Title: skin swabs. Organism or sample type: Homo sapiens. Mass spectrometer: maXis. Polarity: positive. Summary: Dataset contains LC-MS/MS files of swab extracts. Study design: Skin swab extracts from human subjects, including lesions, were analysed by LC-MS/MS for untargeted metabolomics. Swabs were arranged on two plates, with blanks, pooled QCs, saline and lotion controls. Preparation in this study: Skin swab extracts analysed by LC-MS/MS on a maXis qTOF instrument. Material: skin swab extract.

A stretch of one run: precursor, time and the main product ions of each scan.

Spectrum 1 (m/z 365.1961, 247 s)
MZ:
122.0712,123.0800,135.0816,147.0851,151.0762,151.0982,189.1749,199.1542,215.1176,217.0898,234.1148,273.1816,285.1999,289.1395,329.1685,329.2311,331.1893,347.1867
height:
35,33,33,40,39,37,50,51,50,68,37,63,41,39,85,32,82,100

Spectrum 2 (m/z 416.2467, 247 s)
MZ:
133.0884,148.0439,154.0920,177.1009,186.0213,188.9947,213.1090,227.1335,229.0959,238.1317,253.1972,256.1445,268.2519,295.2307,302.1434,401.2141,401.2881,416.2438
height:
16,13,14,16,13,19,13,27,13,12,16,12,12,13,100,26,15,70

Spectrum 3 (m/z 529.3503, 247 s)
MZ:
113.0626,117.0923,133.0870,152.8646,161.1214,177.1101,189.1098,207.1290,265.1790,283.1696,332.6947,371.2389,379.1590,422.1624,513.3654,518.7831,527.2367,529.3478
height:
7,11,11,7,9,20,8,8,13,7,7,7,7,8,19,9,7,100

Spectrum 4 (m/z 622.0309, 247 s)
MZ:
89.0590,133.0855,134.0945,161.1139,177.1131,185.0967,189.1109,193.0455,204.9740,222.0359,252.9334,310.9349,311.9568,349.1848,353.1999,407.2308,540.0189,622.0309
height:
20,16,7,9,16,5,6,6,5,6,6,5,6,6,6,6,10,100

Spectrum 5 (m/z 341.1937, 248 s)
MZ:
125.0958,159.0793,165.0883,178.9759,181.1261,193.0450,229.2004,247.2078,249.2098,250.1703,293.1003,295.1879,322.2111,323.2426,325.2670,339.1049,339.2699,341.1921
height:
7,7,7,5,5,9,11,8,6,5,7,5,6,6,9,5,6,100

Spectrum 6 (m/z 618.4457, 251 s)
MZ:
89.0547,103.0414,109.0751,117.0549,117.0910,133.0885,155.1021,177.1096,199.1203,256.1400,279.1852,376.2009,379.2148,413.9982,533.2939,539.0571,601.4127,618.4382
height:
17,14,16,15,15,19,17,36,14,16,15,16,14,14,14,14,18,100

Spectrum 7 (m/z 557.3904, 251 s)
MZ:
89.0617,117.0895,129.1165,133.0829,134.0862,147.1103,168.1030,177.1085,199.1299,210.0850,210.1170,243.1494,253.1359,265.1629,373.2316,440.2539,493.8084,555.2780
height:
49,38,49,100,33,40,49,79,54,35,69,33,43,38,43,37,37,54

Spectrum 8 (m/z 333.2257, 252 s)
MZ:
101.0566,129.0527,147.0662,160.9944,171.0926,183.1029,198.1116,211.1258,213.1286,215.1275,229.1528,230.1480,254.1455,269.1870,287.2032,295.2277,315.2180,331.2821
height:
28,31,18,7,7,8,7,12,10,8,21,9,10,41,9,7,100,10

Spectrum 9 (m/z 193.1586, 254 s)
MZ:
100.0775,119.0484,133.0997,135.1155,165.1338,175.1444
height:
53,41,30,35,41,100

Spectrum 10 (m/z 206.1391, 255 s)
MZ:
95.0853,121.1058,125.9808,139.0194,170.1138,188.1130,189.0676,189.1294,206.1361
height:
12,10,9,11,7,9,10,13,100

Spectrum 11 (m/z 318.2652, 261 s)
MZ:
91.0551,107.0852,111.0810,185.1475,199.1677,202.1580,205.1593,211.2311,212.2008,227.0676,255.2503,256.2257,266.1815,273.1924,273.2216,300.0138,301.2267,302.2170
height:
60,92,51,53,100,50,48,45,45,51,49,48,58,64,79,43,55,62

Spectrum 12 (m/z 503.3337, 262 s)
MZ:
109.0640,117.0860,124.0816,175.1058,191.1759,218.0894,220.1090,259.1526,273.0913,327.1210,340.9627,363.1573,385.1882,467.3305,496.2704,501.2843,501.6579,503.3361
height:
13,17,16,14,13,13,16,14,13,14,13,13,20,16,15,15,20,100

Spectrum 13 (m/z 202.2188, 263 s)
MZ:
121.0995,131.0024,147.1178,179.0305,184.0946,202.2156
height:
11,11,12,4,8,100

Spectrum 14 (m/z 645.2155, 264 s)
MZ:
133.0873,137.0953,174.0729,205.1221,233.1451,249.1886,261.1245,265.1762,297.1626,305.0417,309.1884,334.1099,339.1834,375.2217,574.3156,628.3788,643.3485,645.2220
height:
20,10,11,9,9,10,14,10,16,10,12,11,12,12,10,12,11,100

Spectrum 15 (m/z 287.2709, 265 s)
MZ:
104.0738,107.0900,133.0717,151.0973,165.0873,185.1366,196.1665,199.1718,203.0517,226.2169,233.7335,240.2292,242.1779,247.0665,253.1826,269.1832
height:
17,23,32,23,16,21,18,48,17,100,9,6,26,18,17,9

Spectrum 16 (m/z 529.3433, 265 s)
MZ:
87.0411,99.0440,100.0859,117.0917,133.0882,175.1295,193.0589,207.0940,218.1473,229.0661,235.1331,302.1483,303.1930,369.1495,427.4030,464.0021,521.7281,527.3332
height:
45,35,38,100,42,47,36,36,28,31,41,44,37,30,33,28,28,73

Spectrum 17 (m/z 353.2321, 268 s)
MZ:
113.0992,159.1174,187.1427,243.2092,253.2054,287.1992,289.2142,297.1452,306.1712,315.2018,316.6936,317.1722,317.2155,333.2039,334.2053,335.2180,336.2237,351.1806
height:
38,87,43,55,65,54,100,39,35,36,34,37,38,57,66,71,57,55

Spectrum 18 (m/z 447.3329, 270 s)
MZ:
85.0663,107.0870,114.0620,133.0866,173.1190,179.1159,187.1556,188.1011,233.0788,266.2314,351.1706,365.1684,396.2361,404.2885,438.8362,439.3207,445.2462,445.7517
height:
58,61,71,100,57,62,56,74,56,56,64,59,53,54,54,65,62,63

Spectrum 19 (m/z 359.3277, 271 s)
MZ:
101.0601,120.1015,160.0953,161.1116,165.1284,201.1570,213.1638,226.2165,240.2340,265.1819,273.1393,294.0144,303.1487,305.2199,323.1969,325.1296,357.1808,357.2293
height:
32,28,16,16,23,15,17,19,100,19,17,21,24,30,21,22,19,17

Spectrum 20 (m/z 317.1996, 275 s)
MZ:
91.0546,101.0598,129.0524,139.0740,147.1549,155.0874,159.1190,164.1185,169.0946,200.1169,215.1454,216.1426,243.2169,253.1914,254.1974,261.1496,271.2082,300.1979
height:
30,39,80,28,28,33,30,31,32,56,46,52,29,66,49,84,100,50

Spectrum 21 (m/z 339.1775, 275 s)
MZ:
121.1031,125.0891,167.1048,171.0566,180.0897,185.1373,193.0502,241.1960,259.1262,262.2207,277.1759,281.0873,295.2322,304.0253,305.2175,319.1836,321.2445,339.1781
height:
13,11,11,10,16,14,15,12,13,10,11,28,18,12,11,11,11,100

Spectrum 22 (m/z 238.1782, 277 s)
MZ:
123.1169,201.1175,221.1510
height:
70,52,100

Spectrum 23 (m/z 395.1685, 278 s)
MZ:
87.0802,90.9783,143.0786,187.1447,211.1503,236.1360,278.1411,291.2146,315.1999,330.1836,333.2056,337.2507,349.2565,358.2024,361.3497,377.2341,393.2263,395.1686
height:
11,9,9,9,10,7,10,7,6,9,9,5,7,7,6,8,10,100

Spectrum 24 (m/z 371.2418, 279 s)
MZ:
147.1152,167.1072,207.1293,227.1481,230.1556,249.2362,256.1471,279.2278,280.8824,289.2164,328.1525,329.2008,334.0912,334.2038,354.2720,369.1401,371.2418
height:
8,9,2,6,6,6,6,6,6,4,6,4,3,6,5,5,100

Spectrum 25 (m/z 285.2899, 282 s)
MZ:
85.1002,99.0754,99.1132,101.0631,183.1768,188.0935,207.0869,211.0965,224.2016,240.2358,241.2342,250.9433,263.0558,267.2068,277.1178,285.2859
height:
3,9,8,10,11,8,9,11,8,94,5,1,2,10,6,100

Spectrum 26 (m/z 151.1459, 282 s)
MZ:
91.0533,93.0705,119.0862,131.9290,142.1173
height:
100,34,99,42,29

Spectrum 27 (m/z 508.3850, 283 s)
MZ:
117.0887,133.0858,165.1378,190.1028,211.1136,242.2525,270.2406,294.1877,305.1871,336.1118,365.1498,375.1979,418.1805,469.3232,471.3443,484.1521,506.2951,508.3840
height:
5,10,4,7,5,4,5,9,4,4,4,5,4,4,4,4,4,100

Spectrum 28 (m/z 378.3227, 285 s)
MZ:
148.0966,186.0140,226.2413,237.0870,242.2026,245.2173,274.2768,286.2751,288.2813,317.1681,330.3005,333.1928,343.1901,361.3117,363.1925,376.3093,376.3466,378.3226
height:
6,4,4,4,5,4,4,31,6,7,4,5,4,4,7,5,10,100

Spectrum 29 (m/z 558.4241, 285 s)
MZ:
89.0613,117.0895,175.1342,207.1035,227.1526,228.1280,233.1738,286.1422,356.2101,357.1611,397.2277,525.2211,541.3933,542.3922,543.3841,547.3270,556.3891,558.4220
height:
27,24,29,25,25,26,33,26,25,22,23,23,73,64,23,22,23,100

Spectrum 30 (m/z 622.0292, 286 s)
MZ:
133.0855,193.0488,203.1321,206.9782,237.0775,259.1124,274.9318,281.1015,290.9380,331.9633,393.9701,477.9928,531.3944,560.4059,561.4144,619.4014,619.4329,622.0299
height:
8,8,7,6,8,6,7,6,6,6,9,7,5,7,8,7,7,100

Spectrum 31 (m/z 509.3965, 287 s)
MZ:
89.0598,95.0926,115.0407,140.1404,165.1217,175.0949,184.0430,191.1222,195.1224,270.2423,289.1802,321.0380,346.6925,433.2480,461.2744,495.3765,507.3186,509.3964
height:
11,15,17,17,14,12,15,12,11,11,13,13,12,11,11,15,14,100

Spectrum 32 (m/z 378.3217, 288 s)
MZ:
122.0296,174.1478,175.0977,204.1298,210.1306,242.2462,266.0764,299.2297,300.2882,317.1753,319.2354,347.1975,349.2040,357.1827,365.1965,375.7573,376.2977,378.3183
height:
13,11,18,10,10,20,17,13,10,15,11,14,10,11,13,11,16,100

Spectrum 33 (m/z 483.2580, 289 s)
MZ:
101.0681,129.0892,148.0541,161.1194,171.0873,205.0904,239.1629,242.1791,283.1537,293.0837,354.2252,364.6915,449.2823,480.3539,481.2319,481.2969,481.3506,483.2576
height:
7,7,8,7,8,8,7,9,7,9,7,7,7,8,11,7,11,100

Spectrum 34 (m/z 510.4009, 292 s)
MZ:
101.0588,102.0917,175.1464,176.1297,189.1264,200.2349,242.2301,243.1528,286.2719,330.2919,334.2984,374.3232,389.1620,418.3516,419.3601,492.3997,508.4165,510.4001
height:
3,1,1,1,1,1,1,1,8,2,1,4,1,4,2,3,11,100

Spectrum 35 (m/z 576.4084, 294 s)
MZ:
103.0782,133.0865,177.1163,227.1337,228.1205,262.1833,287.1534,288.1343,331.1694,358.1316,408.2218,409.2261,420.4048,473.2747,488.3595,565.8043,574.3845,576.4073
height:
13,21,11,12,18,11,26,11,28,14,71,20,11,16,17,11,19,100

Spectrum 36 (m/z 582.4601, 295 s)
MZ:
89.0615,99.0502,166.0912,175.1118,176.1102,177.1164,193.0563,234.1701,238.1465,238.2485,300.2934,307.1377,388.3460,389.3406,414.1631,432.3653,433.3668,582.4584
height:
8,4,3,3,3,5,3,4,4,3,3,3,18,4,4,7,5,100

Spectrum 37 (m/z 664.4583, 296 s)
MZ:
89.0617,127.0379,133.0833,186.0824,230.2449,247.1608,263.0877,287.1442,397.2149,400.3008,419.2226,442.2459,444.3269,470.3560,488.3506,495.2616,496.2724,664.4593
height:
15,13,23,13,19,19,13,21,12,23,19,13,35,12,25,26,77,100

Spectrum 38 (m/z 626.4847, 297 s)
MZ:
147.1035,149.0266,177.1152,193.0304,193.0533,210.0845,231.2542,300.1641,313.1419,325.0722,325.1090,358.2185,388.3406,424.2121,432.3806,440.2684,624.3792,626.4858
height:
6,9,12,7,21,6,6,10,7,8,6,8,11,6,11,8,7,100

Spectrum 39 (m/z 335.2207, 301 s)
MZ:
98.9879,116.9798,154.9904,165.1273,171.1205,203.1778,211.1487,213.1647,216.1430,271.2083,272.2046,273.1964,273.2240,282.2109,289.2333,317.2073,318.2162,335.2169
height:
29,30,23,39,25,23,24,20,20,93,25,21,38,27,21,79,30,100

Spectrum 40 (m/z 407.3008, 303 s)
MZ:
111.1147,117.0950,121.0408,130.0526,157.1293,175.1332,181.1285,185.1313,195.1253,196.0770,215.1702,220.1529,253.1537,325.6680,389.2428,390.2486,391.2569,407.2971
height:
54,51,51,46,59,39,46,38,42,48,49,37,42,54,100,97,56,79

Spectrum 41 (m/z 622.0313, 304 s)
MZ:
135.0960,177.1129,221.1371,228.9840,229.9141,239.0455,269.9315,307.2330,319.2229,331.9545,358.2033,397.2556,413.9729,455.9901,541.0661,558.0330,584.1262,622.0278
height:
4,6,8,4,5,5,5,5,6,5,8,5,4,5,5,5,4,100

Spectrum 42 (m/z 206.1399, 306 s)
MZ:
77.0779,80.9496,133.1085,137.0976,170.1177,187.0799,188.1280,189.1582,206.1435
height:
17,14,11,10,16,13,23,10,100

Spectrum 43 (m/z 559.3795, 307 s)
MZ:
102.0649,125.1312,155.0938,159.0973,180.1064,215.1259,234.1644,239.1692,255.0870,274.1441,355.1801,362.2606,378.2545,417.2383,431.3284,461.2843,522.2908,559.3809
height:
7,9,7,8,8,7,6,7,8,6,8,8,6,8,11,7,8,100

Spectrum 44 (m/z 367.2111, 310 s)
MZ:
95.0847,114.0622,156.9837,165.0916,173.0998,245.1961,251.1696,317.2048,332.1826,341.1692,345.1934,349.2054,349.3112,351.2721,352.2545,358.2304,365.2361,365.6920
height:
46,46,42,40,44,43,31,41,35,36,39,34,32,100,34,36,33,33

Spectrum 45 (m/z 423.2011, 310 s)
MZ:
114.0974,117.0902,195.1700,208.9258,241.0059,257.1409,260.2096,263.1499,297.1532,301.1798,323.0912,333.1620,339.1808,348.1415,389.2346,403.2632,421.1907,423.2000
height:
17,14,10,16,11,9,13,9,10,12,10,10,11,8,10,10,8,100

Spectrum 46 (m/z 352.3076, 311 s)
MZ:
107.0709,121.0689,133.0877,135.0768,177.1129,187.1484,199.1464,211.1557,244.2171,274.2813,288.1727,289.2185,307.2461,317.2062,318.2419,336.2127,350.2094,352.3028
height:
21,20,18,23,40,22,22,16,16,21,19,16,48,27,18,15,20,100

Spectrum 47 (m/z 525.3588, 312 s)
MZ:
101.0617,102.0639,103.0781,143.1094,147.1005,177.1140,184.9667,205.1452,221.1025,241.1711,359.1405,387.3328,398.8024,471.0144,485.2778,505.2679,523.2921,525.3599
height:
100,45,55,36,40,45,44,50,39,40,38,35,36,41,46,59,59,63

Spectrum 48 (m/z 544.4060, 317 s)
MZ:
87.0465,133.0854,193.1580,239.1572,245.2151,327.1972,369.2832,396.4887,450.1835,450.3718,451.3726,490.2332,505.4688,511.3151,519.0046,527.3784,541.2975,544.4066
height:
15,17,16,15,27,22,16,22,15,57,17,17,16,16,15,24,23,100

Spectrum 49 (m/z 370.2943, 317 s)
MZ:
89.0585,93.0681,109.0994,121.1198,125.1345,136.0526,164.9326,167.1058,191.1776,268.2640,312.2895,327.2000,335.2356,351.2782,353.2414,355.1987,356.2082,370.2920
height:
8,12,8,14,9,13,13,26,13,26,10,13,17,7,9,10,16,100

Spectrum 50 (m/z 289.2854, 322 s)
MZ:
141.0950,155.1044,161.1372,170.1112,175.1097,189.1652,191.0700,214.1272,226.2148,227.2025,227.2183,238.1541,243.1723,244.2258,245.2361,271.1674,278.1176,289.2872
height:
14,22,23,13,14,14,15,13,82,12,14,13,15,100,26,30,15,16

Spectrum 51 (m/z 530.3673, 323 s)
MZ:
80.9497,87.0454,89.0601,121.1009,165.0903,194.1298,205.1580,226.2067,230.0449,247.1767,315.2699,328.1997,470.9634,493.2698,505.2145,511.3723,527.3387,530.3653
height:
3,3,4,3,5,3,3,3,3,4,4,3,3,3,4,3,4,100

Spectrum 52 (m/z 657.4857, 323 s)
MZ:
117.0903,175.1324,177.1205,233.1721,314.2709,358.2929,359.2950,402.3190,446.3471,490.3700,491.3703,534.4024,535.4069,578.4292,622.4495,640.4675,641.4583,657.4851
height:
19,37,14,15,38,80,17,96,21,50,12,58,12,32,13,100,31,22

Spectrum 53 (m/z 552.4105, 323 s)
MZ:
89.0546,133.0851,191.1313,195.1261,205.1539,314.2747,358.2940,359.2998,386.7422,402.3212,446.3502,447.3475,481.3083,490.3723,535.4095,539.0010,549.8411,552.4092
height:
13,23,10,10,10,26,100,16,13,38,35,13,10,10,17,11,10,34

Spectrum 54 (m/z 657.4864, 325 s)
MZ:
117.0911,175.1277,177.1203,219.0627,226.2297,228.2280,233.1690,284.2229,402.3234,407.2867,446.3397,490.3766,549.3913,640.4614,641.4583,654.3856,655.3894,657.4775
height:
41,36,35,25,27,25,42,26,91,27,43,47,30,100,31,36,28,35

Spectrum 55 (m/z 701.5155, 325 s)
MZ:
220.1808,264.1891,301.2213,307.2678,367.1851,391.7303,402.3230,446.3430,447.3375,447.3667,490.3777,534.4047,535.4102,537.8019,571.3386,578.4295,684.4959,685.4973
height:
13,13,12,19,11,15,32,24,18,14,49,45,15,16,12,15,100,48

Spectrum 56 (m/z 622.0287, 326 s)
MZ:
124.0798,206.0592,254.2157,311.1276,325.7556,353.2354,355.1686,358.1965,360.2214,431.2534,524.9027,532.5788,540.0106,597.3741,618.4191,619.4229,620.4221,622.0308
height:
4,9,4,6,5,4,4,5,4,4,6,4,5,4,14,32,6,100

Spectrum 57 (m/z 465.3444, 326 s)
MZ:
89.0634,99.0806,101.0538,103.0479,133.0822,157.1230,191.1377,215.1629,226.2163,227.2198,254.2311,282.1905,289.1600,353.1733,420.3340,421.3318,422.3409,435.1602
height:
5,10,4,4,4,10,3,9,100,20,4,7,3,3,5,5,3,3

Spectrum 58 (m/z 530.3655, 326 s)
MZ:
103.0396,147.1000,193.0468,227.2455,246.1568,254.2418,261.1259,278.1584,283.1786,296.6970,301.1919,430.3947,475.2942,487.0904,515.3141,527.3325,528.3347,530.3652
height:
3,4,5,2,3,3,4,3,3,3,2,3,3,3,3,4,4,100

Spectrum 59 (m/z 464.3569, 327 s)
MZ:
89.0233,105.0820,153.0922,157.1179,183.1649,226.2175,227.2179,245.1416,246.0683,251.1413,321.2245,337.0642,386.3790,390.1227,393.1964,445.2498,447.3042,464.3502
height:
17,22,14,20,14,100,56,15,18,17,14,16,14,19,15,14,19,53

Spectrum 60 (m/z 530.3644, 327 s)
MZ:
97.1030,149.0244,216.1405,221.1399,228.1249,254.2462,271.8430,303.1981,340.0757,349.2558,362.2327,419.0637,427.1927,511.3882,516.2396,527.3212,528.3516,530.3698
height:
12,18,19,13,15,12,16,13,15,22,18,15,15,13,14,16,23,100

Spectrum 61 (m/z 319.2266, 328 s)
MZ:
109.0998,123.1171,149.0627,151.1062,169.1061,179.1044,245.2342,255.2138,256.2149,265.2157,272.8816,273.2209,284.2055,285.1797,301.2227,303.2292,317.2108,319.2222
height:
15,17,17,17,15,30,24,17,23,15,15,25,16,15,35,17,15,100

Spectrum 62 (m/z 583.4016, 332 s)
MZ:
89.0583,101.0607,161.1205,173.1159,217.1450,244.1348,274.1307,275.2082,295.1441,303.1482,317.2123,333.2375,376.2162,523.1289,537.3460,544.2775,565.1827,570.9834
height:
12,100,11,11,29,12,15,10,11,11,13,10,11,10,10,10,10,11

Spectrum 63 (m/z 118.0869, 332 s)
MZ:
118.0873
height:
100

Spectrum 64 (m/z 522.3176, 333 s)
MZ:
89.0448,132.0756,133.0878,155.0676,159.1026,187.1502,229.1646,230.1554,256.0262,339.1912,340.2151,363.1465,454.2718,481.2950,482.3027,483.3183,501.1115,520.4152
height:
14,17,19,13,23,13,16,13,14,25,14,13,14,100,32,14,13,18

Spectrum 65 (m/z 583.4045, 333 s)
MZ:
101.0589,105.0906,116.0837,133.0944,171.1096,186.1194,199.1472,217.1355,243.0425,265.1525,275.1891,305.1380,397.1607,405.2176,437.2860,567.3064,580.1630,580.2586
height:
100,28,29,35,24,32,33,26,32,31,51,34,30,28,23,24,25,34

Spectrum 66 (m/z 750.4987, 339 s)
MZ:
147.1041,156.0734,223.1532,231.1495,239.1529,260.2941,305.1497,319.2269,357.1996,385.0767,411.2551,662.3801,679.4635,702.3445,731.5186,735.4186,747.4855,750.4949
height:
5,4,4,6,6,5,5,5,5,5,6,5,7,5,6,5,7,100

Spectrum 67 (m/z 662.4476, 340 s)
MZ:
163.1096,177.1070,249.1805,258.2716,306.9905,307.1775,345.1600,347.2370,349.1785,363.0172,423.2661,434.2121,493.3494,550.7039,608.1559,660.4420,660.4904,662.4415
height:
8,10,10,10,9,10,11,9,10,9,13,10,9,9,9,13,14,100

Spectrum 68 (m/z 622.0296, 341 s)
MZ:
133.0875,146.0915,227.9176,307.1868,307.2564,319.2327,359.2252,371.9520,393.9799,456.0103,539.9943,558.0128,580.3223,606.8434,618.4149,619.4197,620.4240,622.0273
height:
7,6,5,15,5,6,5,5,5,5,5,5,5,5,9,22,11,100

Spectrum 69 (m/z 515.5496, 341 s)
MZ:
147.0344,174.1122,191.1254,225.1152,226.1059,230.2471,258.2777,259.2885,269.1856,315.1898,350.1707,353.1491,353.2055,435.1696,443.0209,459.3365,482.7963,515.5562
height:
6,9,7,8,7,7,100,10,8,8,7,7,7,6,7,7,7,22

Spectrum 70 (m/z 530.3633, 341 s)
MZ:
147.1080,157.1020,193.1474,212.2024,217.0842,228.1150,254.2486,268.2219,283.9756,320.1449,337.1752,355.2383,432.1543,450.3451,487.3017,501.2298,528.3583,530.3662
height:
18,20,19,17,15,15,17,16,18,15,17,17,25,14,14,14,22,100

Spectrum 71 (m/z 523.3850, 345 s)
MZ:
87.0424,87.0791,99.0832,157.1210,158.1279,163.1095,177.1213,215.1750,233.9954,251.1874,267.0554,339.1899,387.1516,469.3306,480.4853,508.4835,520.2968,520.3329
height:
25,13,12,100,13,12,11,18,15,22,16,12,14,18,12,14,17,16

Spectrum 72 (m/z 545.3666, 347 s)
MZ:
102.0612,193.0461,203.1381,207.1160,223.1220,228.1125,229.1187,282.0646,289.2097,293.2694,319.1397,339.1944,489.3129,500.3440,511.3019,543.2666,543.3194,545.3648
height:
3,4,4,3,3,4,4,3,3,5,4,4,5,3,3,3,4,100

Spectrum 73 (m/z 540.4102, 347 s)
MZ:
89.0596,157.1216,162.1340,187.1448,193.1263,197.1316,205.1215,209.1860,228.1200,303.1736,470.2346,482.2334,505.5211,519.0239,523.3810,537.3042,538.2982,540.4045
height:
24,45,22,20,24,28,23,20,61,27,31,23,25,21,51,39,20,100

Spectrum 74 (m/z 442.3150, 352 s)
MZ:
80.9539,125.0829,133.0840,177.1134,203.1773,208.1215,233.1182,239.1628,284.1776,301.2092,325.2361,363.3110,371.3401,377.2759,403.1694,421.3394,425.3006,442.3129
height:
4,7,8,8,5,4,4,5,6,5,4,7,4,4,5,7,6,100
